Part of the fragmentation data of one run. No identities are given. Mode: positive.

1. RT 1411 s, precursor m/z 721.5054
(285.2075 111)
(403.0744 127)
(591.2088 304)
(603.3923 135)
(633.0610 169)
(636.3289 175)
(647.0847 243)
(660.5392 146)
(661.3858 774)
(663.4113 145)
(675.6939 153)
(676.7779 118)
(685.4827 289)
(686.5409 151)
(689.3524 119)
(702.5356 214)
(703.5119 1000)
(704.4764 477)

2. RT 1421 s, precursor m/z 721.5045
(109.1015 956)
(145.1643 724)
(153.8489 792)
(154.8457 662)
(233.1360 663)
(310.6715 1000)
(337.3957 737)
(351.8572 801)
(439.6912 665)
(448.4353 682)
(465.4044 875)
(468.4796 742)
(545.0096 796)
(565.8640 748)
(567.6943 734)
(577.9725 700)
(615.7991 732)
(621.4191 678)

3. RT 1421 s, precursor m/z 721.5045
(365.0739 106)
(433.2983 105)
(585.1608 113)
(591.2791 175)
(595.3685 117)
(633.4144 174)
(636.0774 282)
(647.3624 166)
(661.2487 800)
(662.3250 110)
(663.3602 149)
(674.9473 122)
(685.3757 301)
(686.5676 225)
(694.4937 119)
(702.6079 312)
(703.5079 1000)
(704.6010 374)

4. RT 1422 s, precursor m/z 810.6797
(95.0840 81)
(109.1006 79)
(146.9809 163)
(180.0219 78)
(184.0731 1000)
(247.2025 84)
(250.2540 108)
(262.2531 651)
(264.2681 148)
(464.4435 105)
(593.8583 69)
(626.5841 136)
(627.5892 565)
(742.3232 89)
(751.5814 218)
(757.5349 83)
(787.1615 83)
(798.7919 72)

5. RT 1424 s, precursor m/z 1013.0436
(329.3223 152)
(402.0403 263)
(445.3394 126)
(570.5193 361)
(731.4067 1000)
(732.5574 377)
(739.8338 148)
(759.4425 257)
(850.7422 206)
(914.5576 145)
(952.8642 486)
(954.0913 201)
(956.2803 153)
(967.3892 145)
(976.8006 170)
(977.6415 162)
(994.8135 380)
(995.8691 170)

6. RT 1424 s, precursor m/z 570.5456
(121.0591 35)
(123.0367 36)
(135.0779 37)
(136.9652 30)
(149.0768 43)
(151.0353 30)
(172.1761 32)
(207.2607 32)
(225.1862 287)
(254.3197 148)
(272.3040 580)
(273.1313 24)
(328.3366 103)
(371.3105 37)
(496.5729 95)
(552.3063 24)
(553.4503 84)
(570.5412 1000)

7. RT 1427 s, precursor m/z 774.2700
(147.0655 166)
(149.0448 460)
(207.0322 189)
(221.0843 1000)
(222.0847 233)
(223.0808 250)
(225.0428 510)
(226.0434 120)
(227.0392 120)
(239.0949 276)
(281.0511 332)
(282.0515 122)
(283.0482 146)
(295.1030 174)
(297.1000 79)
(299.0615 180)
(300.0623 74)
(301.0592 88)

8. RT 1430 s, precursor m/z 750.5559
(607.2384 171)
(626.5433 554)
(663.4017 597)
(675.9662 149)
(687.5858 241)
(689.5491 224)
(690.5568 601)
(692.4985 292)
(707.9031 189)
(714.3906 153)
(715.5757 552)
(717.5353 279)
(718.5186 1000)
(720.6631 216)
(723.6832 146)
(732.0248 290)
(732.6772 869)
(733.5555 433)

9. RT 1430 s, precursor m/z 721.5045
(117.9250 643)
(128.9491 552)
(181.0814 1000)
(211.0945 811)
(213.1145 557)
(231.9355 647)
(253.7817 662)
(268.9563 560)
(297.0693 616)
(308.0564 572)
(330.9766 628)
(356.0892 647)
(454.3758 535)
(537.1969 589)
(648.0238 552)
(661.4245 708)
(706.2595 613)

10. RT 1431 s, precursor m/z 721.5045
(591.4124 182)
(607.3448 147)
(633.4146 150)
(636.1699 246)
(647.5982 256)
(660.8008 320)
(661.5213 942)
(663.5146 263)
(675.4093 151)
(684.9897 156)
(685.6508 291)
(686.6458 273)
(689.5132 156)
(694.5639 224)
(702.4963 424)
(703.5491 1000)
(704.4691 322)
(712.4958 149)

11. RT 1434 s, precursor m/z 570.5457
(121.0508 58)
(123.0638 44)
(134.9399 85)
(137.0239 61)
(149.0018 48)
(151.0688 44)
(157.9574 38)
(207.1551 55)
(225.1111 426)
(254.2167 216)
(271.2719 53)
(272.2235 1000)
(273.1965 58)
(328.2708 155)
(371.1638 119)
(496.3932 135)
(552.4255 91)
(553.3584 296)

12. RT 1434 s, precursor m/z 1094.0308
(178.8504 848)
(252.9179 605)
(272.7718 747)
(309.2762 1000)
(405.9101 751)
(467.0596 595)
(641.2394 857)
(896.7605 661)
(1012.4527 717)
(1045.5654 668)
(1074.4568 799)

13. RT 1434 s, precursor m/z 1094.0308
(344.3281 96)
(345.4266 1000)
(444.1523 42)
(651.4132 135)
(748.6507 43)
(749.4910 190)
(812.5736 45)
(957.2156 42)
(1008.7296 47)
(1019.7592 68)
(1033.7798 183)
(1034.8077 69)
(1036.6047 45)
(1057.8506 91)
(1058.7495 109)
(1074.8895 230)
(1075.8464 205)
(1076.7628 57)

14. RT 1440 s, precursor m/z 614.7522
(126.1100 43)
(137.0011 87)
(154.1606 123)
(165.1364 45)
(170.1801 71)
(221.2412 118)
(239.1343 1000)
(240.0915 48)
(295.1795 55)
(301.3658 178)
(378.2050 46)
(415.1846 135)
(579.4335 71)
(584.6636 43)
(596.4982 236)
(597.4636 467)

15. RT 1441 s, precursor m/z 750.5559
(349.1090 93)
(369.3093 188)
(370.3248 134)
(626.5089 92)
(663.2850 153)
(669.2795 99)
(687.4551 154)
(689.5107 68)
(690.5567 202)
(692.3412 219)
(714.6300 177)
(715.5356 255)
(717.4629 208)
(718.4932 1000)
(719.9006 76)
(731.6404 173)
(732.5739 444)
(733.6481 191)

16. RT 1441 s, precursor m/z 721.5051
(123.0415 1000)
(197.0772 727)
(295.2653 475)
(371.1593 628)
(383.3305 411)
(418.0445 443)
(450.3582 427)
(667.4836 581)

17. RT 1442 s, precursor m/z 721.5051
(459.3780 166)
(547.5817 165)
(591.4000 219)
(594.2131 144)
(633.5565 171)
(636.2831 213)
(637.1274 145)
(647.5359 216)
(660.6606 288)
(661.4764 967)
(663.4246 342)
(675.6923 148)
(685.5366 499)
(686.6556 338)
(694.6730 232)
(702.7677 474)
(703.6660 1000)
(704.4887 626)

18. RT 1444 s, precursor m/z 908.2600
(149.0448 641)
(221.0841 1000)
(225.0426 473)
(239.0949 281)
(281.0509 587)
(282.0520 227)
(285.0095 285)
(299.0610 336)
(341.0172 822)
(342.0182 316)
(343.0153 428)
(355.0692 846)
(356.0698 410)
(357.0672 515)
(359.0287 411)
(360.0276 214)
(361.0255 243)
(429.0867 242)

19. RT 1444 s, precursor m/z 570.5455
(123.0091 40)
(135.1080 93)
(137.0746 79)
(149.0688 57)
(207.2245 48)
(225.2055 420)
(254.2963 231)
(271.3075 65)
(272.2738 1000)
(273.2028 78)
(310.3388 39)
(328.2664 169)
(371.1933 144)
(496.4867 165)
(511.1713 43)
(512.3242 40)
(552.4127 104)
(553.3921 435)

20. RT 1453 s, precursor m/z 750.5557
(427.2287 127)
(635.7703 140)
(636.4692 1000)
(663.4479 259)
(665.3284 146)
(687.5225 333)
(689.6992 138)
(690.6036 377)
(691.5015 100)
(692.4736 112)
(699.5523 120)
(715.0679 192)
(715.6943 127)
(717.8231 178)
(718.6256 587)
(731.9424 115)
(732.6048 561)
(733.5248 425)

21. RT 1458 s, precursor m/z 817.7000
(183.9959 1000)
(184.9716 297)
(186.0808 105)
(739.5167 49)
(757.5392 225)
(799.6115 440)
(800.4961 46)
(801.6899 52)

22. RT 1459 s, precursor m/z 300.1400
(109.0037 96)
(114.0962 220)
(123.0398 184)
(150.1584 92)
(157.0074 357)
(181.0156 189)
(188.1842 135)
(200.0709 134)
(214.9987 96)
(223.1516 246)
(239.2515 144)
(241.0912 365)
(256.1124 120)
(264.2626 145)
(267.2433 94)
(280.0916 199)
(282.2708 1000)
(283.2327 480)

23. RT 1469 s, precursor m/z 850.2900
(206.9906 217)
(208.9360 239)
(221.0190 1000)
(222.0320 418)
(223.0233 592)
(281.0120 213)
(282.9660 248)
(295.0161 725)
(296.0830 508)
(297.0536 707)
(299.0061 232)
(369.1249 665)
(370.0480 449)
(371.1063 666)
(372.0647 470)
(373.0740 373)
(831.7412 258)
(833.0157 887)

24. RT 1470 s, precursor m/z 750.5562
(663.4643 353)
(664.6933 180)
(665.4093 111)
(666.0583 109)
(687.4760 231)
(689.4637 114)
(690.4842 620)
(691.6403 201)
(692.6512 199)
(696.8832 121)
(706.7553 111)
(714.6183 330)
(715.5815 521)
(718.6339 164)
(731.7426 379)
(732.5134 1000)
(733.6414 622)
(741.6050 109)

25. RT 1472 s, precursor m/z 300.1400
(100.0264 148)
(110.0379 283)
(114.0164 58)
(153.1945 82)
(186.0989 242)
(198.0057 149)
(213.0699 117)
(225.9835 57)
(228.8113 65)
(236.0965 183)
(241.0100 581)
(245.0924 83)
(254.2857 248)
(256.1463 177)
(257.2490 140)
(264.2943 167)
(282.1782 585)
(283.2470 1000)

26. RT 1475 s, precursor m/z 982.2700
(147.0656 300)
(149.0445 944)
(221.0840 924)
(222.0838 245)
(225.0422 570)
(239.0940 256)
(281.0506 1000)
(282.0501 238)
(283.0484 290)
(285.0092 318)
(299.0621 638)
(341.0175 619)
(342.0190 293)
(343.0157 336)
(355.0699 766)
(356.0699 238)
(359.0290 593)
(415.0386 248)

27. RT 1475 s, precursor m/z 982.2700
(280.9667 957)
(282.0144 447)
(283.0740 292)
(340.9320 335)
(341.9870 174)
(343.0269 156)
(354.9828 548)
(355.9811 316)
(356.9659 296)
(414.9993 145)
(429.0264 1000)
(430.0341 541)
(431.0734 774)
(502.9544 639)
(503.9966 416)
(505.0511 664)
(963.7764 225)
(964.8754 384)

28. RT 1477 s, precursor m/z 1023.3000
(675.4291 135)
(707.4156 125)
(749.6465 124)
(861.0935 162)
(887.4263 216)
(909.8080 136)
(920.1031 141)
(935.7133 301)
(960.6140 180)
(961.8134 260)
(962.9197 196)
(963.7064 652)
(964.8109 214)
(965.6774 612)
(978.7335 124)
(987.1703 194)
(1004.7180 1000)
(1005.8205 930)

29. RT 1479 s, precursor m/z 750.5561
(370.0531 181)
(560.3347 172)
(614.0396 224)
(626.5135 169)
(652.6483 161)
(663.3849 417)
(665.4183 287)
(687.3005 536)
(690.2746 857)
(691.2427 287)
(692.3969 167)
(714.7361 284)
(715.5643 425)
(718.3167 348)
(731.7181 185)
(732.5088 989)
(733.4488 1000)
(734.3823 157)

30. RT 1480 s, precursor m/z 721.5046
(217.0777 113)
(351.2146 297)
(451.3696 42)
(469.2941 953)
(580.4321 39)
(589.3202 39)
(594.2864 108)
(595.3176 60)
(602.9277 135)
(603.5432 1000)
(636.3624 55)
(661.5390 117)
(662.5714 38)
(663.4504 55)
(685.4759 85)
(702.5306 110)
(703.5715 209)
(704.5975 86)

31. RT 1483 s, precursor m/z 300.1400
(98.0724 128)
(110.0824 126)
(114.1529 411)
(123.0258 120)
(125.9784 277)
(142.0794 155)
(154.1114 224)
(213.2062 432)
(214.8572 271)
(223.1553 224)
(240.1954 696)
(241.0533 382)
(244.0899 186)
(245.0003 142)
(258.2410 379)
(281.0511 171)
(282.2624 1000)
(283.2436 691)

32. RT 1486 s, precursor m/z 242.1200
(95.0469 87)
(148.1729 70)
(154.0980 65)
(155.8028 85)
(169.0566 217)
(169.8760 61)
(182.0233 870)
(182.9830 192)
(184.0899 125)
(196.2473 246)
(197.1947 64)
(198.2349 65)
(200.1656 401)
(206.1070 77)
(206.9447 71)
(214.2586 74)
(224.1481 1000)
(225.2495 338)

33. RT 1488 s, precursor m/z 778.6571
(731.4490 67)
(742.9310 123)
(743.5868 1000)
(760.7214 146)
(761.5698 228)

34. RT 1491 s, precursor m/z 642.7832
(137.0939 93)
(138.1465 185)
(151.0703 61)
(153.0740 52)
(154.1122 217)
(165.0985 51)
(170.0859 173)
(174.2237 48)
(186.1951 59)
(193.2135 124)
(249.2102 326)
(267.1911 1000)
(268.2731 34)
(286.3217 38)
(323.3370 94)
(326.2980 41)
(624.5527 54)

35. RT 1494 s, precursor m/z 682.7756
(297.2431 387)
(311.3079 453)
(363.3124 489)
(383.3296 880)
(397.4567 282)
(398.3939 785)
(409.2572 319)
(577.5403 482)
(664.5690 1000)
(665.4915 391)

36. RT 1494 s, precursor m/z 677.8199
(335.2862 67)
(341.3067 440)
(342.8269 63)
(531.4064 56)
(547.2581 119)
(589.4400 105)
(593.1807 71)
(595.4873 62)
(603.4050 107)
(617.5539 233)
(618.3921 65)
(619.5147 124)
(621.3766 85)
(641.7512 122)
(642.7812 981)
(659.5797 1000)
(660.6097 636)
(661.5368 560)

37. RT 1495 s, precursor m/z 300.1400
(90.1135 302)
(106.0145 72)
(114.0294 100)
(122.9512 184)
(136.0829 120)
(182.2148 186)
(187.0783 69)
(197.1030 82)
(212.1383 70)
(222.0549 129)
(223.2440 129)
(240.2799 85)
(241.1169 170)
(254.1407 114)
(264.0687 207)
(272.2436 101)
(282.2106 907)
(283.2870 1000)

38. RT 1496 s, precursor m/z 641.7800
(137.0662 158)
(138.0952 102)
(153.1734 112)
(154.1388 130)
(165.0884 116)
(193.0263 120)
(249.2111 363)
(267.1275 1000)
(282.9676 185)
(323.3350 108)
(547.0985 110)
(567.4388 104)
(581.5169 198)
(582.6234 122)
(583.4681 137)
(623.4033 763)
(624.4223 482)
(633.3193 121)

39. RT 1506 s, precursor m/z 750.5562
(369.0021 122)
(448.2005 132)
(608.4767 155)
(663.4744 274)
(665.1318 552)
(681.7646 160)
(687.4659 299)
(690.2668 665)
(691.4603 261)
(692.6607 255)
(706.6324 131)
(714.4178 190)
(715.5790 476)
(718.4345 204)
(720.6268 155)
(731.4890 237)
(732.5154 1000)
(733.5720 665)

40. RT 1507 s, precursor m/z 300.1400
(96.0204 86)
(156.1473 113)
(164.0457 91)
(168.9616 78)
(186.1422 90)
(199.1403 60)
(223.1509 90)
(235.1030 212)
(239.2321 222)
(241.0233 140)
(242.2042 116)
(254.2200 193)
(255.1287 80)
(259.1864 60)
(265.2000 91)
(282.1100 844)
(283.1879 1000)
(289.9793 66)

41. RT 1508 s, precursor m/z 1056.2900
(267.1894 238)
(281.0340 297)
(282.1048 214)
(354.9427 1000)
(356.0293 434)
(357.0178 343)
(429.0811 598)
(505.1024 279)
(967.5618 227)
(971.2958 375)
(981.7150 288)
(994.0053 332)
(995.0249 236)
(995.9405 903)
(996.9141 451)
(997.9278 283)
(1037.9751 748)
(1038.8230 971)

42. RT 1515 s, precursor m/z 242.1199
(98.1150 89)
(109.1454 56)
(123.1135 44)
(155.0022 60)
(164.0561 37)
(165.0455 45)
(168.0138 103)
(169.1059 88)
(170.0772 90)
(182.0533 968)
(183.0624 69)
(184.1357 147)
(198.1173 36)
(199.9114 222)
(200.9095 75)
(207.1418 69)
(224.1342 1000)
(225.0674 470)

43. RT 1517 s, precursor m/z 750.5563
(390.4097 40)
(432.4606 51)
(663.2616 98)
(664.2054 62)
(665.1566 44)
(676.4774 66)
(687.4327 101)
(690.0202 59)
(690.6443 127)
(692.3657 74)
(704.5621 43)
(707.8749 41)
(714.5942 148)
(715.5540 238)
(731.7186 163)
(732.6193 368)
(733.5991 148)
(750.5625 1000)

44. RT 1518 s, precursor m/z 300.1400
(173.1022 361)
(174.8415 170)
(179.0201 269)
(189.1780 92)
(195.0909 151)
(210.1148 111)
(215.1196 235)
(222.2590 212)
(224.2199 94)
(235.8806 94)
(237.2619 111)
(239.9556 322)
(241.0330 368)
(257.1172 91)
(264.2183 180)
(266.2636 89)
(282.1404 1000)
(283.1643 913)

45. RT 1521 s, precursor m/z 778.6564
(119.8524 118)
(179.9043 129)
(180.0573 129)
(182.8370 137)
(184.0731 469)
(221.0476 631)
(225.0093 200)
(237.0426 1000)
(239.0595 517)
(253.0368 408)
(255.0518 188)
(271.0454 139)
(348.1355 140)
(361.0237 124)
(386.4490 127)
(509.9488 177)
(578.3994 122)
(671.3947 132)

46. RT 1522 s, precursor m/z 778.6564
(731.5475 61)
(743.5551 1000)
(760.5725 110)
(761.5495 244)

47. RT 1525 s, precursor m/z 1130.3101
(266.8366 127)
(281.0231 368)
(295.0393 95)
(324.9717 131)
(340.9030 353)
(341.9242 126)
(342.9807 131)
(355.0262 1000)
(355.9348 350)
(356.9447 324)
(428.9608 759)
(429.9548 423)
(430.9749 366)
(502.9672 119)
(503.9567 155)
(505.0536 177)
(1111.8453 156)
(1112.9357 126)

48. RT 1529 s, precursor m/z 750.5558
(607.3749 134)
(663.3710 430)
(665.1979 388)
(666.0004 147)
(687.6237 359)
(689.7935 210)
(690.4789 383)
(691.3066 206)
(692.5109 236)
(696.9303 134)
(711.7104 335)
(712.4528 607)
(713.6137 150)
(714.3447 277)
(715.4680 762)
(731.5983 215)
(732.5859 1000)
(733.5574 829)

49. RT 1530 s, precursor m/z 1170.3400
(773.7357 86)
(853.5786 88)
(931.6157 81)
(970.0500 83)
(983.9675 90)
(1017.0315 85)
(1028.4972 80)
(1065.8988 87)
(1082.1487 263)
(1082.9618 104)
(1096.0448 223)
(1108.9672 103)
(1110.0210 465)
(1110.9250 162)
(1114.9873 104)
(1124.8673 119)
(1151.9915 1000)
(1152.8646 769)

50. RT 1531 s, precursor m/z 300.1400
(111.0196 145)
(123.0677 192)
(124.0542 45)
(124.9601 130)
(128.0528 329)
(138.9621 120)
(167.9266 123)
(194.0681 32)
(215.2639 52)
(223.0117 226)
(226.1724 475)
(241.1674 247)
(258.1732 117)
(268.0143 34)
(272.0421 60)
(282.1540 559)
(283.0772 1000)
(283.8552 49)

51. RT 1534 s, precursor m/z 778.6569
(171.1203 115)
(184.0734 152)
(197.8982 108)
(209.0113 242)
(221.0477 695)
(225.0063 119)
(227.0211 148)
(237.0426 1000)
(239.0580 391)
(253.0369 499)
(255.0508 165)
(271.0476 183)
(284.2628 96)
(347.8938 88)
(391.3810 96)
(455.7798 93)
(637.3858 101)
(720.0667 91)

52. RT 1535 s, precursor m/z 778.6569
(731.5412 73)
(742.9316 140)
(743.5792 1000)
(760.5522 108)
(761.5103 275)

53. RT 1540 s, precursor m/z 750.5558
(479.3784 304)
(493.3711 272)
(507.3893 306)
(521.0266 124)
(663.4921 257)
(665.4253 171)
(687.5063 131)
(688.7592 132)
(690.0145 331)
(690.6824 232)
(692.2664 194)
(712.5602 166)
(713.6431 148)
(714.5503 183)
(715.6065 463)
(731.7245 168)
(732.7047 1000)
(733.5164 637)

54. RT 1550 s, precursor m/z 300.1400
(98.0280 279)
(114.1329 398)
(123.1218 305)
(128.0294 134)
(153.0663 131)
(156.1395 92)
(168.1121 469)
(239.9540 345)
(243.1586 202)
(245.3115 391)
(254.8561 176)
(259.1800 109)
(266.2600 115)
(271.1930 122)
(282.2929 1000)
(283.1452 997)
(283.7562 257)
(291.1938 312)

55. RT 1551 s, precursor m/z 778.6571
(107.9800 39)
(109.0370 48)
(143.1140 37)
(156.9544 43)
(184.0730 1000)
(209.0117 63)
(219.7627 40)
(221.0475 266)
(227.0234 47)
(237.0425 380)
(239.0585 284)
(243.0123 47)
(253.0368 134)
(255.0513 59)
(257.7359 45)
(312.1827 37)
(553.2704 38)
(729.6007 44)

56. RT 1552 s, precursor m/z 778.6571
(731.4126 54)
(743.4637 1000)
(760.5121 101)
(761.4730 243)

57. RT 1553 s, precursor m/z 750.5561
(479.4884 164)
(493.4392 225)
(508.3687 133)
(537.6807 113)
(592.6359 148)
(662.4969 131)
(663.4882 196)
(665.2555 423)
(690.3535 277)
(691.2970 211)
(692.4283 203)
(713.9153 246)
(714.6554 307)
(715.6138 561)
(731.7718 366)
(732.6565 1000)
(733.6600 395)
(741.5445 108)

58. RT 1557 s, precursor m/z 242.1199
(98.0186 88)
(106.0328 91)
(136.0701 76)
(138.1638 93)
(154.0298 70)
(167.9699 72)
(169.0949 270)
(181.9362 1000)
(183.0457 326)
(184.0087 127)
(193.9707 83)
(196.0593 286)
(198.1226 76)
(200.0230 287)
(206.0671 111)
(223.1037 124)
(224.1065 796)
(225.2370 382)

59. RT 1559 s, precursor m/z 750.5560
(577.6699 140)
(614.4624 182)
(620.3615 161)
(663.4579 337)
(664.5410 138)
(665.5149 412)
(687.5986 186)
(689.6728 253)
(690.4344 640)
(691.5543 324)
(692.4562 217)
(704.4566 159)
(714.7955 211)
(715.6608 766)
(731.5145 279)
(732.5548 1000)
(733.4989 743)
(735.4932 140)

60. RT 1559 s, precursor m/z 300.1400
(93.0986 66)
(95.1233 139)
(114.1012 57)
(123.9260 127)
(141.1423 54)
(158.0470 274)
(168.0928 111)
(170.9592 340)
(234.1922 184)
(241.1216 271)
(256.1061 167)
(258.1496 195)
(258.7695 69)
(270.9897 163)
(272.1833 122)
(282.2831 1000)
(283.2077 570)
(284.1146 142)

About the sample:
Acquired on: LTQ Velos ETD
Run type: pooled QC
Method: LC-MS/MS lipidomics, positive mode
Title: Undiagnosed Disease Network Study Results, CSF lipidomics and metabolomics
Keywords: metabolomics, lipidomics, rare disease, cerebrospinal fluid, undiagnosed diseases
Accession: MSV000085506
